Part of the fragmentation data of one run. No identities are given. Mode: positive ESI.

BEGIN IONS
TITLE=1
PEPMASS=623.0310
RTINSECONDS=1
623.030 70
558.016 37
541.003 20
540.003 100
477.988 21
475.993 15
455.987 11
413.971 14
412.414 10
395.967 12
393.970 19
351.959 11
349.960 9
331.953 16
END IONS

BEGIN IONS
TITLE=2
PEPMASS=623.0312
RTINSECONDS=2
623.032 100
541.009 22
540.006 88
477.988 26
475.992 27
455.981 23
415.984 14
398.684 13
393.972 20
377.106 13
354.939 13
351.961 13
333.943 16
289.937 13
END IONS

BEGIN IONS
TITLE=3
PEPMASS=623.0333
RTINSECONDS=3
623.033 94
558.015 17
541.007 17
540.005 100
494.014 13
478.962 13
477.989 39
475.993 40
457.987 13
455.979 15
393.977 18
373.967 14
351.958 14
291.937 16
END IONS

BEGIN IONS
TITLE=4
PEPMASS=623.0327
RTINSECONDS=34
623.033 99
559.021 26
558.013 33
540.005 100
477.991 33
475.997 34
457.970 15
455.982 30
393.969 21
351.956 18
331.951 15
268.002 20
247.936 18
203.943 17
END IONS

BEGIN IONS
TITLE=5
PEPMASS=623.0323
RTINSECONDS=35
623.033 93
558.020 38
541.012 26
540.008 100
477.989 55
457.992 19
455.980 31
415.974 21
413.976 22
393.968 47
354.944 23
351.957 15
311.941 17
227.957 15
END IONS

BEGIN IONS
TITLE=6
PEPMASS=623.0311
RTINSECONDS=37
623.032 92
559.020 18
558.012 54
541.005 37
540.003 100
477.987 76
475.997 21
457.981 23
455.985 38
413.987 19
393.970 41
373.969 23
331.949 26
291.944 20
END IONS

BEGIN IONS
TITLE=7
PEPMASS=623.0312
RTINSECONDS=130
623.027 69
559.013 14
558.015 34
540.002 100
495.984 11
477.991 19
475.996 21
455.991 20
415.968 12
413.977 13
394.969 12
393.970 28
331.958 14
291.940 14
END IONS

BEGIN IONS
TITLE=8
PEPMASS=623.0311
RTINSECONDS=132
623.035 95
558.012 17
540.002 100
477.990 46
475.993 21
457.972 16
455.993 20
414.973 18
413.985 22
354.940 16
349.963 15
311.942 17
309.965 17
186.964 16
END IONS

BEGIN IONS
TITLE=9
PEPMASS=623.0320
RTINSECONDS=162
623.031 100
558.021 20
541.051 17
541.011 25
540.866 16
540.006 70
477.989 25
475.990 16
457.982 32
455.988 31
415.972 28
393.971 25
353.961 17
351.962 24
END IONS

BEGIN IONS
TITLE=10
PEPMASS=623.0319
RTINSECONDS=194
623.035 100
558.011 49
541.008 34
540.005 98
477.987 29
475.992 27
455.991 26
413.242 21
393.965 27
365.926 21
209.076 19
201.069 20
185.949 27
105.002 19
END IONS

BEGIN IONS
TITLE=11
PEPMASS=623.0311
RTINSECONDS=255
623.031 73
586.996 15
558.014 28
541.001 24
540.004 100
477.987 30
475.990 18
455.997 18
413.972 22
393.966 23
349.962 14
287.950 14
270.981 15
246.986 15
END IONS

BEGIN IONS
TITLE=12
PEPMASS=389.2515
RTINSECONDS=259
389.254 100
354.072 16
300.860 12
214.122 15
207.770 16
184.167 17
163.009 13
156.097 12
149.138 12
139.112 13
122.101 14
117.980 18
102.091 15
88.076 15
END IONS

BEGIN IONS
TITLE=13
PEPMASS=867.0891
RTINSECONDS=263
792.009 14
668.067 12
646.030 17
644.013 42
591.264 12
547.958 14
394.018 14
247.065 23
246.059 100
237.080 12
214.156 12
182.079 16
138.058 13
120.081 14
END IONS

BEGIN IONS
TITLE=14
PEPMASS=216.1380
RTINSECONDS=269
216.137 37
184.075 40
183.064 11
172.076 27
167.074 11
160.072 23
159.067 100
158.061 18
144.045 10
143.088 10
130.066 13
123.078 10
107.087 11
91.052 11
END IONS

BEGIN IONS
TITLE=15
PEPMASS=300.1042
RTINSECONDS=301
236.986 13
226.166 12
219.066 14
218.066 20
215.089 11
190.030 13
186.091 23
185.107 14
184.074 18
172.077 20
159.068 100
158.063 14
153.148 14
146.064 14
END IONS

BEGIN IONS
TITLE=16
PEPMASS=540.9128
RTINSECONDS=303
540.914 49
538.917 23
442.923 18
382.034 39
381.030 100
380.036 27
379.033 80
355.951 16
354.946 81
353.956 17
352.947 64
226.062 19
210.066 43
153.002 44
END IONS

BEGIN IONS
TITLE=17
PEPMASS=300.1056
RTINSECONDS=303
219.065 14
218.063 14
190.026 13
188.072 14
187.091 17
186.090 35
184.076 43
173.076 13
170.056 12
159.067 100
154.070 13
153.882 12
147.062 11
146.069 12
END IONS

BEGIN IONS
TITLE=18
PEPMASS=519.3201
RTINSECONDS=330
444.902 12
428.132 11
336.196 8
335.202 10
279.224 8
261.168 27
260.164 100
251.168 9
249.262 11
205.134 9
199.067 11
160.043 10
102.093 8
84.082 10
END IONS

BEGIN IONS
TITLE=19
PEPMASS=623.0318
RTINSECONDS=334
623.035 100
621.416 88
558.017 37
541.018 30
540.007 72
478.986 15
477.992 55
475.999 26
455.978 20
415.961 17
413.974 13
391.976 17
351.958 29
290.927 16
END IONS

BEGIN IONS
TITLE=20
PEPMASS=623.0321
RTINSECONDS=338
623.034 79
621.426 36
558.020 25
540.005 100
477.992 23
475.986 14
416.958 14
393.973 25
373.970 13
351.956 28
331.951 17
310.918 12
290.825 13
232.927 12
END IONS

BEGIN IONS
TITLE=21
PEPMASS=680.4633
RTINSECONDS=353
680.460 100
628.194 17
622.042 25
565.127 18
547.215 21
497.003 15
474.987 16
426.973 16
344.049 17
337.097 16
332.938 18
257.077 19
241.920 21
136.101 21
END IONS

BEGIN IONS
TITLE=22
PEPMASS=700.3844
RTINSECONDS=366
606.331 3
571.081 5
437.196 12
292.917 4
288.187 7
287.182 25
286.221 8
286.180 100
268.943 3
217.108 3
184.073 9
174.809 4
129.054 3
86.099 3
END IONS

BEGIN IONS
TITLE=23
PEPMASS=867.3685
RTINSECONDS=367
766.413 4
762.774 4
604.540 3
456.179 4
455.168 15
454.168 42
454.093 4
453.166 100
440.205 4
438.197 7
437.190 11
385.154 4
314.936 4
253.105 4
END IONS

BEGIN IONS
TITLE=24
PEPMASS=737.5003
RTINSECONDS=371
737.500 100
697.459 11
644.026 10
639.122 11
551.192 11
455.195 10
438.195 29
437.190 88
415.994 11
278.138 10
206.994 12
193.124 10
184.076 15
175.150 10
END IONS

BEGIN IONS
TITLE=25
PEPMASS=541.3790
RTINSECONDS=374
325.125 2
282.281 2
273.207 17
272.200 100
271.190 11
270.186 72
268.947 3
267.983 3
264.270 2
202.108 3
199.999 3
185.083 5
128.079 2
124.964 2
END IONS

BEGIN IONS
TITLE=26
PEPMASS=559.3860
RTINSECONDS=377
485.148 11
351.078 11
310.752 11
290.200 11
289.197 13
288.195 96
285.201 21
273.204 32
272.199 100
271.185 19
270.182 46
246.992 11
229.785 11
133.101 11
END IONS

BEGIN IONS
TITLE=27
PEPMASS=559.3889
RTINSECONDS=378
523.132 12
470.763 14
434.397 13
300.859 12
299.206 16
288.193 100
273.205 25
272.200 31
270.190 13
237.203 14
222.121 15
201.032 13
149.019 12
120.025 12
END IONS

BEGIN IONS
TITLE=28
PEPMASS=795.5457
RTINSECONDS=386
795.541 100
788.708 11
627.014 12
613.061 14
570.257 13
474.754 12
435.149 11
367.259 15
326.948 15
325.182 13
282.148 10
222.985 15
115.077 13
94.886 10
END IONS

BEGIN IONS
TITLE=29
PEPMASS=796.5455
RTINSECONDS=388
796.540 100
723.031 20
670.835 23
659.623 20
609.022 22
521.112 26
451.264 28
451.165 25
429.330 21
371.200 22
371.163 20
261.173 21
253.976 24
224.939 21
END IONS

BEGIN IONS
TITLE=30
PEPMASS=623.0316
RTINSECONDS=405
623.030 100
621.416 38
558.017 32
540.004 65
477.993 29
475.990 22
415.976 16
413.979 19
393.970 21
351.966 15
334.005 16
290.005 13
209.928 17
95.952 14
END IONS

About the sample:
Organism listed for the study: Homo sapiens
Mass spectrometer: maXis
Preparation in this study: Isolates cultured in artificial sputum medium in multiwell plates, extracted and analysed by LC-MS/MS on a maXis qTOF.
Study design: Cystic fibrosis bacterial and fungal isolates were grown in artificial sputum medium in plate format and profiled by LC-MS/MS. The design is a collection of isolates with blanks and mixed-culture controls, not a designed comparison.
Material: culture
Medium: artificial sputum medium
Dataset: CF Strains ASM Media
